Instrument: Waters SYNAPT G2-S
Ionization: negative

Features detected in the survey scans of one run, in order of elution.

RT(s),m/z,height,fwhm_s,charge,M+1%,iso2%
517,210.9492,3.7e2,2,-,-,-
517,195.0641,5.6e2,4,-,-,-
517,330.0658,3.2e2,3,-,-,-
517,173.0814,5.8e2,2,-,-,-
517,687.1903,3.5e2,3,-,-,-
517,339.0179,3.4e2,8,-,-,-
517,186.9391,3.3e2,1,-,-,-
518,256.0561,3.7e2,2,-,-,-
518,263.0512,3.5e2,3,-,-,-
518,238.9313,3.3e2,2,-,-,-
518,388.8727,3.2e2,4,-,-,-
519,157.0869,3.3e2,3,-,-,-
519,320.0696,3.1e2,1,-,-,-
519,435.9929,3.3e2,8,-,-,-
520,337.9748,5.8e2,1,-,-,-
520,455.1451,4.1e2,7,-,-,-
520,586.0764,3.5e2,6,-,-,-
520,373.9895,4.4e2,2,-,-,-
520,296.0125,3.9e2,6,-,-,-
520,178.9780,6.2e2,1,-,-,-
520,419.1661,4.7e2,2,-,-,-
521,491.0952,3.8e2,6,-,-,-
521,479.1471,5.0e2,2,-,-,-
521,462.8763,4.1e2,9,-,-,-
521,419.1707,4.7e2,2,-,-,-
521,520.9081,4.6e2,4,-,-,-
521,173.1185,3.6e2,2,-,-,-
521,162.8935,3.2e2,8,-,-,-
522,338.9730,5.5e2,5,-,-,-
522,136.8631,4.9e2,3,-,-,-
522,157.0122,4.1e2,2,-,-,-
523,374.9876,3.7e2,4,-,-,-
523,311.0547,3.6e2,5,-,-,-
523,215.1294,4.8e2,4,-,-,-
524,331.0492,4.8e2,2,-,-,-
524,157.0871,4.6e2,3,-,-,-
525,251.0191,3.6e2,9,-,-,-
525,452.9249,5.2e2,4,-,-,-
525,368.8911,3.8e2,4,-,-,-
525,229.1443,3.5e2,2,-,-,-
525,338.9760,4.1e2,1,-,-,-
525,534.8377,3.8e2,2,-,-,-
525,586.0819,3.6e2,2,-,-,-
526,490.0912,4.6e2,2,-,-,-
526,410.9923,3.7e2,3,-,-,-
526,311.0544,3.3e2,3,-,-,-
526,304.9125,7.8e2,2,-,-,-
526,137.0241,4.6e2,1,-,-,-
526,158.9790,4.2e2,2,-,-,-
526,284.9749,3.2e2,5,-,-,-
527,408.9979,3.9e2,5,-,-,-
527,68.9960,3.8e2,2,-,-,-
528,145.9313,4.1e2,5,-,-,-
528,239.0912,3.2e2,15,-,-,-
528,257.0480,3.3e2,2,-,-,-
528,688.1839,3.2e2,14,-,-,-
529,296.6158,5.4e2,7,-,-,-
529,296.0124,3.4e2,7,-,-,-
529,334.9758,3.9e2,6,-,-,-
530,482.1479,3.5e2,5,-,-,-
530,514.8865,3.4e2,3,-,-,-
531,412.9946,3.6e2,5,-,-,-
532,328.9963,4.2e2,4,-,-,-
532,137.0241,5.0e2,3,-,-,-
532,311.0522,4.6e2,6,-,-,-
532,171.1027,4.0e2,3,-,-,-
533,390.9942,3.2e2,4,-,-,-
533,419.1706,3.4e2,6,-,-,-
534,342.0158,5.9e2,5,-,-,-
534,254.9258,4.5e2,2,-,-,-
534,586.0790,4.5e2,4,-,-,-
534,206.9726,5.1e2,3,-,-,-
534,358.0605,3.8e2,6,-,-,-
534,491.0998,3.4e2,3,-,-,-
535,619.2861,5.2e2,5,-,-,-
535,376.8839,4.2e2,1,-,-,-
535,342.9736,3.7e2,2,-,-,-
535,284.9745,3.7e2,6,-,-,-
535,534.8406,3.7e2,8,-,-,-
535,343.0135,3.5e2,4,-,-,-
535,175.9589,4.9e2,2,-,-,-
535,396.8907,3.6e2,3,-,-,-
535,251.0193,3.4e2,2,-,-,-
535,331.0466,3.2e2,3,-,-,-
537,215.1298,4.3e2,1,-,-,-
537,328.9033,3.4e2,7,-,-,-
537,248.9088,3.2e2,2,-,-,-
537,238.9309,3.2e2,5,-,-,-
537,514.8904,3.4e2,4,-,-,-
538,195.9075,4.3e2,1,-,-,-
538,292.9853,3.9e2,6,-,-,-
538,330.0670,3.6e2,2,-,-,-
539,455.1465,5.7e2,1,-,-,-
539,687.1820,4.9e2,3,-,-,-
539,537.0990,3.9e2,2,-,-,-
539,228.9607,3.7e2,2,-,-,-
539,390.9927,3.2e2,3,-,-,-
539,218.9815,4.0e2,6,-,-,-
539,256.0525,3.9e2,9,-,-,-
540,175.9590,3.6e2,2,-,-,-
